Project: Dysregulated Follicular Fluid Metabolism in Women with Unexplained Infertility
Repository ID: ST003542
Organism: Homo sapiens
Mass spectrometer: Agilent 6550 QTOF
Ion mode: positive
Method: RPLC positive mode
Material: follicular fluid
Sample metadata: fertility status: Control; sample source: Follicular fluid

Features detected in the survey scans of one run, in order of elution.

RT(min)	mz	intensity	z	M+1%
2.39	134.0604	3.0e3	-	-
2.39	116.1065	2.3e3	-	-
2.39	128.0695	2.3e3	-	-
2.39	129.0660	1.3e3	-	-
2.39	192.0633	1.3e3	-	-
2.39	257.0413	8.0e2	-	-
2.39	436.3389	5.4e2	-	-
2.39	112.9690	5.1e2	-	-
2.39	260.1506	4.9e2	-	-
2.39	199.0365	4.5e2	-	-
2.39	233.1178	4.2e2	-	-
2.39	248.8049	3.5e2	-	-
2.39	254.8214	2.9e2	-	-
2.44	127.0848	1.6e3	-	-
2.44	144.0645	1.3e3	-	-
2.44	176.0721	1.2e3	-	-
2.44	170.1165	1.0e3	-	-
2.44	210.1142	8.8e2	-	-
2.44	225.1473	8.7e2	-	-
2.44	140.1065	8.2e2	-	-
2.44	164.0921	6.4e2	-	-
2.44	133.9738	5.6e2	-	-
2.44	253.1080	5.5e2	-	-
2.44	148.0949	5.4e2	-	-
2.44	178.0280	5.1e2	-	-
2.44	284.1379	4.6e2	-	-
2.44	122.0971	4.0e2	-	-
2.44	292.1709	3.9e2	-	-
2.44	259.0567	3.3e2	-	-
2.44	196.8633	3.3e2	-	-
2.44	274.9823	3.2e2	-	-
2.48	146.1167	6.9e3	-	-
2.48	174.1474	1.4e3	-	-
2.48	101.0180	9.9e2	-	-
2.48	227.0767	6.6e2	-	-
2.48	114.0367	5.6e2	-	-
2.48	228.1257	5.6e2	-	-
2.48	301.1109	5.1e2	-	-
2.48	162.9826	5.1e2	-	-
2.48	129.9699	4.2e2	-	-
2.51	168.0646	5.0e3	1	15
2.51	194.0803	3.3e3	-	-
2.51	132.1013	2.5e3	-	-
2.51	192.1581	2.4e3	-	-
2.51	155.0674	2.0e3	-	-
2.51	251.1988	6.1e2	-	-
2.51	241.1521	5.0e2	-	-
2.51	165.1253	4.1e2	-	-
2.51	282.1180	4.1e2	-	-
2.56	218.1738	5.8e3	1	16
2.56	149.0690	3.2e3	-	-
2.56	143.0815	2.2e3	-	-
2.56	253.1564	1.8e3	-	-
2.56	135.0525	1.8e3	-	-
2.56	142.1215	1.7e3	-	-
2.56	244.1042	6.4e2	-	-
2.56	205.1195	5.8e2	-	-
2.56	190.0498	5.1e2	-	-
2.56	202.1425	4.7e2	-	-
2.56	306.7638	3.9e2	-	-
2.56	245.0761	3.1e2	-	-
2.59	240.0778	2.2e3	1	18
2.59	124.0766	2.0e3	-	-
2.59	149.0952	1.6e3	-	-
2.59	176.1269	1.6e3	-	-
2.59	119.0592	1.2e3	-	-
2.59	114.1268	1.1e3	-	-
2.59	141.0654	9.6e2	-	-
2.59	169.0474	7.0e2	-	-
2.59	133.0741	6.6e2	-	-
2.59	252.1076	6.2e2	-	-
2.59	213.1582	5.8e2	-	-
2.59	132.9010	5.4e2	-	-
2.59	274.1632	4.4e2	-	-
2.59	311.1467	4.3e2	-	-
2.59	166.0490	3.9e2	-	-
2.59	140.0324	3.8e2	-	-
2.59	103.0747	3.5e2	-	-
2.59	326.2920	3.2e2	-	-
2.59	149.1308	3.0e2	-	-
2.63	211.0953	2.4e3	-	-
2.63	185.0750	1.9e3	-	-
2.63	248.1474	1.6e3	-	-
2.63	193.0847	1.5e3	-	-
2.63	167.0733	1.4e3	-	-
2.63	164.0738	1.3e3	-	-
2.63	186.0589	1.3e3	-	-
2.63	233.1488	1.1e3	-	-
2.63	161.0596	1.0e3	-	-
2.63	159.0778	9.9e2	-	-
2.63	147.0570	9.4e2	-	-
2.63	203.0823	8.3e2	-	-
2.63	279.1897	7.1e2	-	-
2.63	158.0250	6.7e2	-	-
2.63	276.1784	6.2e2	-	-
2.63	235.0951	6.1e2	-	-
2.63	257.0592	5.6e2	-	-
2.63	203.1382	5.6e2	-	-
2.63	240.1572	3.6e2	-	-
2.65	100.0753	8.3e3	-	-
2.65	189.1587	2.4e3	-	-
2.65	151.1107	2.2e3	-	-
2.65	279.1325	1.9e3	1	22
2.65	251.1592	1.6e3	-	-
2.65	157.0995	9.0e2	-	-
2.65	179.0190	8.9e2	-	-
2.65	187.0628	8.8e2	-	-
2.65	197.0306	4.1e2	-	-
2.65	292.1733	4.1e2	-	-
2.65	178.0875	4.0e2	-	-
2.65	198.0038	3.8e2	-	-
2.65	280.1596	3.5e2	-	-
2.65	281.2449	3.3e2	-	-
2.68	109.1007	9.3e3	1	15
2.68	156.1010	3.3e3	-	-
2.68	200.1268	3.2e3	-	-
2.68	155.1061	1.1e3	-	-
2.68	133.1324	9.9e2	-	-
2.68	237.1103	7.5e2	-	-
2.68	181.0155	6.8e2	-	-
2.68	221.0898	6.6e2	-	-
2.68	301.1154	5.8e2	-	-
2.68	152.1081	5.6e2	-	-
2.68	260.1476	5.0e2	-	-
2.68	245.1480	4.6e2	-	-
2.68	265.1737	3.7e2	-	-
2.73	256.1144	2.4e3	-	-
2.73	167.1055	2.3e3	-	-
2.73	185.1251	1.5e3	-	-
2.73	145.0731	1.2e3	-	-
2.73	216.1223	1.1e3	-	-
2.73	353.1034	1.0e3	-	-
2.73	183.0624	1.0e3	-	-
2.73	244.1081	7.8e2	-	-
2.73	208.0973	7.4e2	-	-
2.73	284.2646	6.1e2	-	-
2.73	211.1356	5.8e2	-	-
2.73	334.1073	4.1e2	-	-
2.73	169.9882	3.9e2	-	-
2.73	104.0513	3.3e2	-	-
2.78	275.1085	5.7e3	1	14
2.78	213.1210	2.9e3	1	15
2.78	193.0889	1.2e3	-	-
2.78	201.1264	1.1e3	-	-
2.78	281.1027	7.2e2	-	-
2.78	103.0380	6.5e2	-	-
2.78	124.1183	6.0e2	-	-
2.78	329.1563	5.9e2	-	-
2.78	137.0231	4.9e2	-	-
2.78	113.1313	4.8e2	-	-
2.78	319.2217	4.4e2	-	-
2.78	315.2300	4.3e2	-	-
2.78	211.1681	4.0e2	-	-
2.78	132.1196	2.9e2	-	-
2.83	112.0756	4.1e3	-	-
2.83	109.0647	3.0e3	-	-
2.83	145.0490	2.7e3	-	-
2.83	124.0823	1.0e3	-	-
2.83	182.1159	8.6e2	-	-
2.83	142.0484	7.5e2	-	-
2.83	230.1006	5.5e2	-	-
2.87	154.0853	3.0e3	-	-
2.87	209.1255	2.6e3	-	-
2.87	186.1115	2.5e3	-	-
2.87	316.1738	2.0e3	-	-
2.87	144.0454	1.3e3	-	-
2.87	128.0668	9.2e2	-	-
2.87	171.0998	6.8e2	-	-
2.87	115.0384	6.7e2	-	-
2.87	419.3124	4.9e2	-	-
2.87	174.0895	4.6e2	-	-
2.87	319.1881	4.5e2	-	-
2.87	286.1261	4.0e2	-	-
2.92	169.1313	1.7e3	-	-
2.92	121.0409	1.3e3	-	-
2.92	143.0388	1.2e3	-	-
2.92	318.1887	8.6e2	-	-
2.92	155.0837	7.3e2	-	-
2.92	243.9239	5.9e2	-	-
2.92	181.1379	5.9e2	-	-
2.92	190.9309	5.9e2	-	-
2.92	184.0975	5.6e2	-	-
2.92	205.0454	4.9e2	-	-
2.92	195.0358	4.8e2	-	-
2.92	190.0502	4.5e2	-	-
2.92	213.1624	4.3e2	-	-
2.92	198.0912	4.2e2	-	-
2.92	310.0755	3.7e2	-	-
2.97	143.1171	9.6e3	-	-
2.97	111.1162	4.8e3	-	-
2.97	245.0948	3.9e3	1	14
2.97	229.0994	2.8e3	-	-
2.97	136.0738	1.8e3	-	-
2.97	107.0591	1.4e3	-	-
2.97	125.1049	1.3e3	-	-
2.97	179.0213	1.1e3	-	-
2.97	149.0632	1.0e3	-	-
2.97	158.0630	9.5e2	-	-
2.97	180.1014	6.9e2	-	-
2.97	200.1628	6.8e2	-	-
2.97	218.0223	6.0e2	-	-
2.97	236.1277	5.0e2	-	-
2.97	267.0756	4.8e2	-	-
2.97	259.0848	4.3e2	-	-
2.97	295.1539	4.1e2	-	-
2.97	230.1394	3.0e2	-	-
3.01	121.1007	1.1e4	1	11
3.01	105.0690	4.8e3	1	15
3.01	133.0844	2.1e3	-	-
3.01	173.1279	1.4e3	-	-
3.01	185.0412	1.1e3	-	-
3.01	216.1582	9.9e2	-	-
3.01	178.0248	8.9e2	-	-
3.01	226.1042	8.8e2	-	-
3.01	213.0861	8.1e2	-	-
3.01	133.9694	6.5e2	-	-
3.01	293.1108	6.5e2	-	-
3.01	157.1211	6.0e2	-	-
3.01	175.0169	5.5e2	-	-
3.01	206.0299	5.2e2	-	-
3.01	238.1070	4.7e2	-	-
3.01	268.1018	4.7e2	-	-
3.01	300.1425	3.9e2	-	-
3.01	235.0723	3.7e2	-	-
3.01	199.9988	3.6e2	-	-
3.01	301.1772	3.5e2	-	-
3.01	158.0199	3.2e2	-	-
3.05	152.0536	1.9e3	-	-
3.05	229.1411	1.1e3	-	-
3.05	193.1581	6.6e2	-	-
3.05	207.0787	6.1e2	-	-
3.05	213.0511	6.1e2	-	-
3.05	281.1383	5.7e2	-	-
3.05	124.1156	5.2e2	-	-
3.05	147.0224	4.6e2	-	-
3.05	125.9853	4.3e2	-	-
3.05	102.9475	4.2e2	-	-
3.05	235.1248	4.2e2	-	-
3.05	255.1606	3.9e2	-	-
3.05	231.1355	3.4e2	-	-
3.12	116.0692	2.8e3	-	-
3.12	269.1345	9.5e2	-	-
3.12	159.0787	8.6e2	-	-
3.12	295.1612	4.8e2	-	-
3.12	215.1379	3.9e2	-	-
3.16	128.0692	1.9e3	-	-
3.16	120.9599	8.5e2	-	-
3.16	187.0115	5.6e2	-	-
3.16	325.1200	5.2e2	-	-
3.16	155.0371	4.9e2	-	-
3.16	219.0572	4.4e2	-	-
3.16	277.1234	4.4e2	-	-
3.21	186.1474	3.3e3	1	18
3.21	138.0906	2.3e3	-	-
3.21	115.0736	1.4e3	-	-
3.21	248.8046	5.7e2	-	-
3.21	100.1119	4.8e2	-	-
3.26	142.0642	6.4e3	-	-
3.26	105.0363	3.8e3	1	8
3.26	383.1127	3.4e2	-	-
3.31	160.0748	3.7e3	-	-
3.31	186.0669	7.7e2	-	-
3.31	190.1420	5.1e2	-	-
3.31	214.9705	4.2e2	-	-
3.33	160.1321	5.3e3	-	-
3.33	139.0846	2.6e3	-	-
3.33	268.0042	6.1e2	-	-
3.33	164.0826	5.7e2	-	-
3.33	231.0544	3.6e2	-	-
3.33	145.9649	2.9e2	-	-
3.37	246.1859	1.9e3	-	-
3.37	184.1682	1.2e3	-	-
3.37	121.0747	1.0e3	-	-
3.41	192.1581	1.0e3	-	-
3.41	542.5887	3.3e2	-	-
3.41	206.9851	3.1e2	-	-
3.46	137.0608	1.7e3	-	-
3.46	134.0696	8.7e2	-	-
3.46	245.1876	7.1e2	-	-
3.46	127.1113	5.0e2	-	-
3.48	165.0642	9.5e2	-	-
3.48	102.0539	5.2e2	-	-
3.48	137.0237	5.0e2	-	-
3.48	156.9754	4.3e2	-	-
3.48	295.2482	3.7e2	-	-
3.48	482.6335	2.7e2	-	-
3.50	132.0430	6.3e2	-	-
3.50	172.9885	5.3e2	-	-
3.50	117.9942	4.4e2	-	-
3.50	484.6319	3.0e2	-	-
3.51	108.0669	1.5e3	-	-
3.51	315.0126	1.2e3	-	-
3.51	166.0710	5.7e2	-	-
3.51	205.0466	3.8e2	-	-
3.54	362.2142	4.7e2	-	-
3.54	202.0448	3.2e2	-	-
3.54	319.1896	2.8e2	-	-
3.58	142.0854	4.2e3	-	-
3.58	159.1157	3.9e3	-	-
3.58	178.0281	8.0e2	-	-
3.64	283.2613	1.5e3	1	25
3.64	208.9544	5.6e2	-	-
3.64	231.1874	5.5e2	-	-
3.64	137.0405	4.7e2	-	-
3.64	164.0736	4.2e2	-	-
3.64	187.1106	4.0e2	-	-
3.64	168.0488	3.3e2	-	-
3.66	123.0540	1.4e3	-	-
3.66	161.0594	7.7e2	-	-
3.66	233.0788	7.3e2	-	-
3.66	193.1582	6.7e2	-	-
3.66	301.1375	6.0e2	-	-
3.66	263.1342	5.7e2	-	-
3.67	202.1420	1.0e3	-	-
3.67	239.0514	8.4e2	-	-
3.67	142.0478	7.3e2	-	-
3.67	167.0325	3.9e2	-	-
3.67	125.0229	3.1e2	-	-
3.69	112.0473	6.8e3	-	-
3.69	230.1847	3.9e3	-	-
3.69	148.0497	1.3e3	-	-
3.69	137.0683	1.0e3	-	-
3.69	257.0595	4.6e2	-	-
3.69	250.0878	4.5e2	-	-
3.69	199.9996	3.0e2	-	-
3.71	126.0909	8.7e3	1	10
3.71	168.1119	3.5e3	-	-
3.71	259.1134	8.5e2	-	-
3.71	150.0549	5.8e2	-	-
3.71	265.1045	5.7e2	-	-
3.71	301.1771	5.5e2	-	-
3.71	140.0715	4.9e2	-	-
3.71	276.9773	4.0e2	-	-
3.71	248.8057	4.0e2	-	-
3.71	128.9603	3.5e2	-	-
3.71	192.8437	3.3e2	-	-
3.71	106.0843	2.8e2	-	-
3.74	121.0386	1.6e3	-	-
3.74	119.0485	1.5e3	-	-
3.74	116.0682	1.4e3	-	-
3.74	159.0892	8.9e2	-	-
3.74	136.0444	8.8e2	-	-
3.74	184.1315	8.0e2	-	-
3.74	221.1159	6.0e2	-	-
3.74	148.0943	4.9e2	-	-
3.74	174.0541	4.2e2	-	-
3.74	173.1313	4.0e2	-	-
3.74	175.0171	3.8e2	-	-
3.74	293.1713	3.4e2	-	-
3.78	391.2817	2.4e3	-	-
3.78	130.0489	1.8e3	-	-
3.78	225.1199	1.5e3	-	-
3.78	169.1205	1.1e3	-	-
3.78	127.1214	8.1e2	-	-
3.78	181.0145	6.7e2	-	-
3.78	199.0552	6.3e2	-	-
3.78	101.0953	6.0e2	-	-
3.78	313.1624	5.5e2	-	-
3.78	216.1219	5.2e2	-	-
3.78	419.3123	4.8e2	-	-
3.78	169.0487	4.5e2	-	-
3.78	195.0348	4.2e2	-	-
3.78	249.0841	4.1e2	-	-
3.84	178.0880	3.3e3	-	-
3.84	136.0610	3.0e3	-	-
3.84	239.0827	2.1e3	-	-
3.84	152.0536	2.0e3	-	-
3.84	200.0706	2.0e3	-	-
3.84	131.0691	1.9e3	-	-
3.84	141.0536	1.5e3	-	-
3.84	179.0220	1.4e3	-	-
3.84	125.0608	1.4e3	-	-
3.84	171.0995	9.6e2	-	-
3.84	254.0981	8.3e2	-	-
3.84	154.0867	8.3e2	-	-
3.84	196.1291	7.8e2	-	-
3.84	180.0186	7.7e2	-	-
3.84	198.1472	7.3e2	-	-
3.84	232.1532	7.2e2	-	-
3.84	134.0651	6.7e2	-	-
3.84	263.1586	5.5e2	-	-
3.84	240.1575	5.4e2	-	-
3.84	180.0668	5.0e2	-	-
3.84	376.8966	4.8e2	-	-
3.84	542.5908	4.7e2	-	-
3.84	310.0750	4.4e2	-	-
3.84	174.1484	4.3e2	-	-
3.84	208.0966	4.2e2	-	-
3.84	235.1677	4.2e2	-	-
3.90	245.1271	9.4e3	1	14
3.90	249.1448	6.3e3	1	14
3.90	135.0440	6.1e3	-	-
3.90	209.1271	4.1e3	-	-
3.90	227.1367	3.1e3	-	-
3.90	183.1479	3.1e3	-	-
3.90	139.0494	3.0e3	-	-
3.90	201.0719	2.2e3	-	-
3.90	163.0511	1.9e3	-	-
3.90	277.1746	1.8e3	-	-
3.90	184.1043	8.0e2	-	-
